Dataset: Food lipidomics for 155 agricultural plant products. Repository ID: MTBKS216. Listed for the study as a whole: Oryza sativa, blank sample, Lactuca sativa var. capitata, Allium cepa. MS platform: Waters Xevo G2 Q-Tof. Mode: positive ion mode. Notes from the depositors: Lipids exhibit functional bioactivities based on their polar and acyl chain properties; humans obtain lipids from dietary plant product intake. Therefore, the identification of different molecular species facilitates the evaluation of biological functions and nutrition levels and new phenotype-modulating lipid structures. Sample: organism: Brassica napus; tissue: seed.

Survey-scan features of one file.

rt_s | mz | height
826 | 151.0949 | 4.8e2
827 | 245.0029 | 7.4e2
827 | 147.9805 | 9.8e2
828 | 164.0170 | 3.5e2
829 | 102.0957 | 7.0e2
829 | 251.1848 | 6.7e2
830 | 251.1885 | 1.2e3
831 | 171.1499 | 1.4e3
831 | 108.9011 | 3.3e2
832 | 151.0963 | 7.0e2
833 | 114.0899 | 6.5e2
833 | 228.1941 | 9.2e2
833 | 226.1781 | 3.7e2
834 | 215.0226 | 5.2e2
834 | 258.1127 | 3.5e2
836 | 228.1967 | 9.9e2
836 | 195.1227 | 6.3e2
836 | 164.0140 | 5.3e2
836 | 139.0437 | 4.8e2
836 | 197.0006 | 3.2e2
837 | 392.2947 | 3.2e2
838 | 119.0903 | 9.0e2
838 | 211.1703 | 6.4e2
838 | 199.1315 | 3.9e2
838 | 144.9512 | 3.8e2
838 | 170.1297 | 1.8e3
838 | 237.1674 | 3.4e2
839 | 155.9745 | 3.5e2
839 | 318.1362 | 3.7e2
840 | 309.2248 | 4.7e2
840 | 251.1841 | 5.2e2
841 | 145.9815 | 5.6e2
843 | 215.0170 | 3.8e2
844 | 194.1160 | 4.3e2
844 | 139.0483 | 3.4e2
845 | 391.2830 | 6.1e2
846 | 228.1971 | 7.5e2
847 | 164.0118 | 6.0e2
848 | 198.1030 | 3.8e2
848 | 199.1653 | 4.7e2
848 | 128.1090 | 3.3e2
850 | 391.2787 | 6.2e2
850 | 195.1230 | 3.6e2
851 | 151.0964 | 4.6e2
851 | 195.1183 | 3.3e2
851 | 199.1698 | 4.0e2
852 | 119.0888 | 5.1e2
852 | 129.1024 | 1.1e3
854 | 163.1285 | 4.5e2
854 | 155.9736 | 3.2e2
855 | 237.1668 | 3.7e2
855 | 151.1011 | 3.5e2
856 | 147.9828 | 7.8e2
857 | 251.1853 | 9.3e2
857 | 193.1433 | 5.8e2
857 | 114.0941 | 4.0e2
859 | 149.0244 | 6.8e2
859 | 170.1268 | 1.8e3
859 | 129.0987 | 8.9e2
859 | 234.0550 | 3.9e2
861 | 279.1649 | 3.9e2
863 | 177.0566 | 3.1e2
864 | 207.1583 | 4.5e2
864 | 156.1095 | 3.4e2
865 | 267.1420 | 3.3e2
866 | 251.1848 | 8.3e2
867 | 156.1157 | 3.4e2
